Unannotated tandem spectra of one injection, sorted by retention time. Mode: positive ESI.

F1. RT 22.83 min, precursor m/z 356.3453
               m/z  RelativeIntensity
=====================================
            57.072                  3
            62.061                100
            63.064                  5
            67.055                  3
            69.070                  5
            71.086                 28
            81.070                  9
            83.085                  9
            85.103                 24
            95.086                 15
            97.100                  8
           109.102                 15
           111.115                  3
           113.131                  6
           123.115                  4
           338.344                 23
           339.333                 23
           340.329                  5
           356.347                  7

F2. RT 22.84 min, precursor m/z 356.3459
               m/z  RelativeIntensity
=====================================
            62.061                100
            63.066                  3
            67.055                  5
            69.071                  6
            71.086                 27
            81.069                  8
            85.101                 21
            95.087                 15
            97.104                  6
            99.118                  3
           109.103                  8
           111.120                  4
           123.131                  4
           338.342                 17
           339.326                 27
           340.331                  6

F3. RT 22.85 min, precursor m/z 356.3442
               m/z  RelativeIntensity
=====================================
            62.060                100
            67.056                  4
            69.071                  4
            71.086                 21
            72.087                  3
            81.072                  7
            83.088                  8
            85.103                 20
            95.085                 17
            97.104                  5
           109.103                 12
           111.119                  4
           113.133                  4
           123.117                  4
           137.131                  4
           338.342                 20
           339.330                 16
           340.333                  5

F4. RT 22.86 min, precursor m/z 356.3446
               m/z  RelativeIntensity
=====================================
            62.060                100
            69.070                  3
            71.086                 24
            72.089                  3
            81.072                 11
            83.087                  5
            85.102                 16
            95.087                 19
            97.100                  7
            99.117                  6
           109.102                 10
           111.119                  4
           127.150                  3
           338.346                  9
           339.330                 25
           340.337                  5

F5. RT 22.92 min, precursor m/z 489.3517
               m/z  RelativeIntensity
=====================================
            81.070                  6
            83.081                  6
           155.143                  9
           161.096                  6
           191.073                  6
           205.085                100
           206.088                 16
           219.099                 10
           219.161                  6
           220.110                  5
           229.149                  7
           243.178                  7
           261.146                  6
           261.219                  6
           271.186                  5
           272.243                  6
           299.200                 11
           317.213                 17
           318.213                  6

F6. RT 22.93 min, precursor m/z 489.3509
               m/z  RelativeIntensity
=====================================
            85.102                  6
           137.130                  5
           147.108                  6
           155.141                 14
           177.065                  4
           191.072                 14
           205.087                100
           206.091                 12
           215.145                  5
           219.102                 10
           229.160                 14
           230.164                  5
           271.201                  6
           299.199                 24
           299.261                  7
           300.206                  4
           317.212                 17

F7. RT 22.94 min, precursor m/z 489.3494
               m/z  RelativeIntensity
=====================================
            85.099                  7
           161.101                  5
           175.114                  3
           191.074                 12
           192.074                  4
           205.087                100
           206.088                 17
           219.100                 11
           229.156                  4
           229.186                  4
           243.179                  5
           257.183                  7
           257.231                  4
           273.224                  4
           299.206                 19
           300.201                  4
           317.205                  9
           318.207                  9

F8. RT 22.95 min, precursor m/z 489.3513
               m/z  RelativeIntensity
=====================================
           155.140                 11
           173.100                  4
           191.070                 17
           205.087                100
           206.089                 22
           219.106                 10
           229.162                  6
           243.179                  8
           257.192                  8
           299.204                 15
           312.681                  3
           317.209                 29

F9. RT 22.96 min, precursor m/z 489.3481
               m/z  RelativeIntensity
=====================================
            85.101                  7
           137.131                  4
           155.146                  6
           161.092                  5
           189.092                  7
           191.076                 11
           201.141                  6
           205.087                100
           206.091                 18
           215.110                  7
           219.105                 10
           220.107                  4
           229.163                  5
           243.173                  4
           257.182                  7
           299.203                 22
           300.205                  4
           317.215                 11
           318.220                  7

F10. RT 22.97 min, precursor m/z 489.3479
               m/z  RelativeIntensity
=====================================
            85.101                  4
           137.134                  4
           155.145                  5
           161.096                  8
           176.128                  4
           187.073                  4
           191.075                 12
           193.121                  4
           205.086                100
           206.091                 13
           215.143                  6
           215.234                  4
           219.100                 15
           229.166                  4
           243.173                  7
           257.198                  4
           258.208                  4
           273.215                  4
           299.209                 12
           317.210                 24
           318.212                  4
           318.254                  4

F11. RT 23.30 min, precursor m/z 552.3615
               m/z  RelativeIntensity
=====================================
           218.152                 29
           218.180                 36
           236.168                100

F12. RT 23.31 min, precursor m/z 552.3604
               m/z  RelativeIntensity
=====================================
           218.160                 55
           236.164                100
           237.166                 46
           276.198                 32

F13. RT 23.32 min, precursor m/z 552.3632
               m/z  RelativeIntensity
=====================================
           191.098                 29
           218.156                 56
           236.165                100
           236.204                 31
           237.175                 22

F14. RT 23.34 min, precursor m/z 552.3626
               m/z  RelativeIntensity
=====================================
           109.123                  4
           218.157                  7
           236.167                 21
           237.163                  7
           552.368                100

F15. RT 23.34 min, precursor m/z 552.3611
               m/z  RelativeIntensity
=====================================
           218.153                 48
           236.165                100

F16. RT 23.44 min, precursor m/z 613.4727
               m/z  RelativeIntensity
=====================================
            81.069                 52
            95.089                 23
           109.106                 42
           119.091                 43
           123.119                 25
           159.116                 24
           161.142                 27
           259.205                 27
           261.224                 52
           287.349                 27
           335.260                100
           335.319                 27
           336.269                 25
           337.270                 50
           337.339                 23
           369.313                 25
           470.331                 24
           475.392                 29
           529.477                 23
           533.420                 24
           595.504                 41
           596.501                 38

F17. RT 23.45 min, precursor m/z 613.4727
               m/z  RelativeIntensity
=====================================
            69.077                 31
            81.070                 26
            95.085                 40
           109.100                 41
           123.119                 54
           149.127                 26
           151.173                 30
           161.130                 26
           163.144                 26
           231.217                 29
           243.204                 31
           259.203                 62
           261.225                 77
           333.248                 57
           335.261                100
           336.260                 42
           337.269                 38
           349.267                 42
           489.336                 31
           521.586                 37
           595.481                 47
           596.467                 41

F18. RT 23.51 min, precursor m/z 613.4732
               m/z  RelativeIntensity
=====================================
            67.056                 15
            81.064                 15
           109.100                 32
           122.114                 14
           147.122                 17
           227.201                 17
           241.214                 14
           243.209                 21
           259.207                 37
           260.230                 17
           261.222                 48
           262.235                 23
           263.244                 14
           309.271                 16
           333.243                 21
           335.257                100
           336.261                 19
           337.268                 30
           503.377                 16
           521.882                 22
           595.465                 33
           596.475                 18

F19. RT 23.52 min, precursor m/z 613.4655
               m/z  RelativeIntensity
=====================================
            81.069                 51
            95.085                 62
           109.103                 45
           123.123                 45
           163.145                 25
           259.202                 60
           261.220                 92
           295.236                 24
           317.269                 23
           323.260                 40
           333.254                 32
           335.258                100
           336.235                 23
           337.274                 70
           338.297                 31
           375.321                 27
           405.281                 24
           543.379                 30
           576.448                 24
           595.476                 70
           596.462                 26

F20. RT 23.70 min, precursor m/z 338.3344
               m/z  RelativeIntensity
=====================================
            69.071                 52
            71.086                 31
            81.070                 24
            83.086                100
            85.102                 22
            93.069                 27
            95.087                 33
            97.066                 14
            97.101                 52
           100.076                 35
           109.101                 27
           111.080                 32
           111.118                 38
           114.091                 29
           115.090                 15
           121.104                 19
           125.098                 17
           128.112                 14
           135.115                 39
           139.114                 13
           149.131                 21
           153.128                 14

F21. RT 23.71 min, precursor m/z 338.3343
               m/z  RelativeIntensity
=====================================
            67.054                 20
            69.071                 63
            71.086                 52
            81.071                 30
            83.086                100
            85.100                 28
            93.070                 18
            95.086                 47
            97.066                 26
            97.101                 74
           100.076                 52
           107.087                 20
           109.103                 29
           111.082                 38
           111.118                 41
           114.093                 39
           121.101                 25
           125.133                 23
           128.107                 19
           135.118                 32
           142.123                 20
           149.136                 18

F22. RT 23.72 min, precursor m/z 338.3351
               m/z  RelativeIntensity
=====================================
            67.054                 14
            69.071                 92
            71.085                 39
            81.069                 34
            83.086                 91
            85.102                 29
            86.062                 16
            93.071                 14
            95.086                 47
            97.066                 28
            97.102                100
           100.077                 35
           109.103                 23
           111.118                 38
           114.092                 30
           121.102                 34
           125.096                 18
           135.119                 28
           142.121                 16
           149.134                 22
           163.151                 24
           338.336                 14

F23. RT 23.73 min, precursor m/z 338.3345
               m/z  RelativeIntensity
=====================================
            69.070                 81
            71.085                 38
            81.071                 43
            83.086                100
            85.101                 32
            86.061                 21
            93.070                 30
            95.087                 31
            97.065                 28
            97.103                 72
           100.076                 35
           107.086                 20
           109.101                 25
           111.080                 30
           111.117                 42
           114.092                 39
           121.103                 21
           125.098                 20
           128.107                 24
           135.118                 27
           139.110                 19
           149.133                 17

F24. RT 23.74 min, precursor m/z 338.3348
               m/z  RelativeIntensity
=====================================
            67.056                 19
            69.070                 77
            71.085                 40
            81.069                 50
            83.086                100
            85.100                 30
            86.060                 21
            93.069                 21
            95.085                 43
            97.066                 33
            97.102                 89
           100.078                 33
           107.086                 18
           109.101                 28
           111.081                 38
           111.118                 42
           114.092                 50
           121.100                 24
           125.097                 18
           128.107                 24
           135.117                 38
           149.132                 30

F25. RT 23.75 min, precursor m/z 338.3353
               m/z  RelativeIntensity
=====================================
            69.071                 66
            71.086                 43
            81.071                 34
            83.086                100
            85.101                 37
            93.073                 19
            95.087                 47
            97.065                 35
            97.102                100
           100.077                 39
           107.085                 24
           109.103                 26
           111.081                 42
           111.118                 35
           114.092                 39
           121.102                 26
           125.098                 23
           128.109                 26
           135.117                 30
           139.112                 17
           142.125                 21
           149.132                 19

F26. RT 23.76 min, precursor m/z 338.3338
               m/z  RelativeIntensity
=====================================
            67.054                 16
            69.070                 81
            71.087                 42
            81.070                 45
            83.085                100
            85.100                 27
            93.070                 19
            95.086                 49
            97.066                 24
            97.102                 78
           100.076                 33
           107.085                 20
           109.101                 24
           111.082                 26
           111.115                 39
           114.091                 47
           121.102                 30
           123.116                 18
           125.098                 17
           128.106                 20
           135.116                 27
           139.111                 17

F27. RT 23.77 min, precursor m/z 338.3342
               m/z  RelativeIntensity
=====================================
            67.055                 18
            69.070                 71
            71.087                 49
            81.069                 34
            83.086                100
            85.101                 23
            86.061                 17
            95.087                 50
            97.067                 19
            97.101                 76
           100.075                 32
           107.086                 26
           109.101                 26
           111.082                 26
           111.116                 28
           114.093                 44
           121.101                 28
           125.097                 16
           128.110                 17
           135.117                 29
           149.135                 20
           338.338                 20

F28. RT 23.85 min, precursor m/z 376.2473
               m/z  RelativeIntensity
=====================================
           209.129                 28
           292.205                 93
           293.189                 40
           293.229                 34
           302.186                100
           343.278                 32

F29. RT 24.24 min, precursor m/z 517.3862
               m/z  RelativeIntensity
=====================================
            85.107                  5
           183.173                 12
           191.073                 16
           205.088                100
           206.096                  9
           215.150                  7
           219.105                  9
           229.158                  7
           244.166                  5
           257.193                  9
           299.205                 13
           317.219                 18
           318.200                  9

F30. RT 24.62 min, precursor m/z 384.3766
               m/z  RelativeIntensity
=====================================
            62.061                100
            67.053                  5
            71.086                 18
            83.085                  6
            85.101                 37
            95.085                 21
            97.099                 11
           109.103                 12
           137.134                  6
           308.147                  5
           366.376                 11
           367.369                 32
           368.356                  9

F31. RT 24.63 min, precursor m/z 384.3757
               m/z  RelativeIntensity
=====================================
            62.060                100
            67.056                  5
            71.087                 19
            72.087                  4
            81.070                 10
            83.091                 10
            84.090                  3
            85.101                 17
            86.100                  3
            95.086                 19
            97.102                  6
            98.996                  4
            99.118                  6
           109.107                  7
           111.119                  4
           137.129                  5
           366.372                  9
           367.360                 24
           368.364                  4

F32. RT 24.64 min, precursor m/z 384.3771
               m/z  RelativeIntensity
=====================================
            62.061                100
            63.065                  4
            67.052                  5
            69.070                  5
            71.086                 20
            81.070                  6
            83.088                 12
            85.101                 24
            95.087                 15
            97.104                  8
            99.117                  6
           109.099                  8
           111.118                  5
           123.120                  4
           366.374                 15
           367.359                 26
           368.360                  8

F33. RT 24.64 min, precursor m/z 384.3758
               m/z  RelativeIntensity
=====================================
            62.061                100
            63.061                  4
            69.071                  6
            71.086                 24
            81.069                 14
            83.087                  9
            85.101                 19
            95.087                 16
            97.103                  7
            99.120                  7
           109.100                  6
           113.133                  4
           137.134                  5
           366.383                 12
           367.362                 26
           368.368                  8

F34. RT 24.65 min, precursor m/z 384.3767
               m/z  RelativeIntensity
=====================================
            62.061                100
            63.062                  4
            67.054                  4
            69.069                  4
            71.085                 22
            81.068                  9
            83.086                  6
            85.101                 22
            95.087                 17
            97.100                  7
            99.116                  4
           109.103                  8
           111.124                  3
           113.136                  4
           123.123                  5
           137.136                  3
           139.159                  3
           366.371                 14
           367.366                 23
           368.364                  8

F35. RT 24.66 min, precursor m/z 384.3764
               m/z  RelativeIntensity
=====================================
            62.061                100
            71.085                 19
            81.070                 10
            83.088                  7
            85.102                 16
            95.087                 12
            97.102                  8
           109.102                 11
           111.119                  6
           123.117                  6
           137.134                  3
           366.374                 15
           366.448                  6
           367.357                 22
           368.358                  6

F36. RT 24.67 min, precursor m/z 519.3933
               m/z  RelativeIntensity
=====================================
           519.408                100
           519.582                  3

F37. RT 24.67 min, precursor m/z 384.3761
               m/z  RelativeIntensity
=====================================
            62.061                100
            63.059                  4
            67.053                  3
            71.086                 16
            81.070                  7
            83.085                  7
            85.101                 18
            86.107                  3
            95.091                 13
            97.103                  5
            99.114                  5
           109.102                  6
           110.103                  4
           123.118                  6
           366.375                 19
           367.355                 24
           368.351                  5
           368.393                  4

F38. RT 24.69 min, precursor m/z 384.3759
               m/z  RelativeIntensity
=====================================
            62.061                100
            63.063                  6
            67.056                  7
            69.069                  5
            71.086                 22
            81.070                  8
            83.085                  7
            83.117                  3
            85.104                 15
            95.087                 18
            97.101                  8
            99.120                  7
           109.102                 12
           111.117                  9
           113.132                  4
           123.119                  5
           125.136                  4
           366.378                 13
           367.363                 31
           368.372                  6

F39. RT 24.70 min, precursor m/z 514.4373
               m/z  RelativeIntensity
=====================================
            81.071                  6
            85.063                 13
            91.057                 11
            93.083                  5
           109.102                 18
           133.103                 33
           134.100                  6
           135.148                  7
           151.112                 81
           152.116                 10
           169.124                 50
           170.124                 15
           187.134                100
           188.134                 18
           199.170                  5
           275.271                  8
           276.303                  8
           293.283                 41
           294.310                  7
           311.303                  6
           479.410                 14

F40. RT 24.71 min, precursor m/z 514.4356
               m/z  RelativeIntensity
=====================================
            71.048                  6
            71.086                  4
            85.064                 20
            91.052                  4
           107.084                 10
           109.101                  8
           123.115                  8
           133.101                 40
           151.112                 81
           152.117                  5
           169.123                 43
           170.125                  7
           181.165                  4
           187.135                100
           188.138                 17
           199.186                  4
           275.275                 13
           293.288                 38
           294.286                 11
           311.286                  7
           479.414                  9
           480.402                  5

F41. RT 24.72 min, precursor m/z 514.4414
               m/z  RelativeIntensity
=====================================
            71.052                  6
            79.054                  5
            85.064                 16
            93.075                  6
            95.086                  6
           107.084                  6
           109.101                 13
           121.102                  8
           133.101                 32
           135.116                  6
           151.112                 62
           152.118                  7
           169.123                 67
           170.131                  5
           187.133                100
           188.138                 20
           209.254                  5
           275.275                 13
           293.282                 33
           294.287                  7
           311.307                  6
           479.413                 13

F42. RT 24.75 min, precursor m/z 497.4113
               m/z  RelativeIntensity
=====================================
            71.049                  9
            81.068                 10
            85.065                 30
            91.054                 12
            93.076                  7
            97.104                 13
           107.085                 23
           109.101                 41
           121.102                 11
           123.118                  8
           133.103                 83
           133.143                  8
           135.121                 10
           149.134                 11
           151.113                100
           152.116                 10
           169.123                 81
           187.137                 78
           188.137                 14
           275.277                 19
           293.287                 43
           294.286                  8

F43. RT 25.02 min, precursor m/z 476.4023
               m/z  RelativeIntensity
=====================================
           101.071                100
           102.147                 58

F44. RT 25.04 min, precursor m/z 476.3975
               m/z  RelativeIntensity
=====================================
            73.064                 55
           101.073                100

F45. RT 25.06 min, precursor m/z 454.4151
               m/z  RelativeIntensity
=====================================
            62.062                 20
            99.082                  6
           160.136                  7
           175.161                  5
           338.343                100
           339.342                 29
           356.357                 30

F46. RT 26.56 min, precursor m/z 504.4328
               m/z  RelativeIntensity
=====================================
           376.297                  4
           504.440                100

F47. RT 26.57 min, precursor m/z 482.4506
               m/z  RelativeIntensity
=====================================
            62.060                 30
           160.125                  8
           366.372                100
           367.376                 22
           368.375                  4
           384.381                 36
           385.383                 15

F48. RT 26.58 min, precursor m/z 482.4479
               m/z  RelativeIntensity
=====================================
            62.060                 12
           160.134                 20
           366.371                100
           367.379                 42
           368.375                  7
           384.390                 49
           385.389                 19

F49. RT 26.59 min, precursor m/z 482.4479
               m/z  RelativeIntensity
=====================================
            62.061                 24
            99.085                  9
           160.140                  6
           161.156                  5
           169.177                  5
           366.373                100
           367.375                 31
           368.366                  5
           384.385                 43
           385.393                 14

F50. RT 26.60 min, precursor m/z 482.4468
               m/z  RelativeIntensity
=====================================
            62.059                 39
            71.052                  7
            89.062                  5
            95.085                  8
            99.080                 10
            99.114                  9
           160.136                 12
           366.377                100
           367.375                 43
           368.385                  5
           384.387                 43
           385.392                  6

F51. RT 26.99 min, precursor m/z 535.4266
               m/z  RelativeIntensity
=====================================
            88.116                  5
           535.432                100

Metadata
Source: Eremophila subfloccosa
Acquired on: micrOTOF-Q II
Material: leaf extract
Phylogenetic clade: h14
Setting: eremean
Project: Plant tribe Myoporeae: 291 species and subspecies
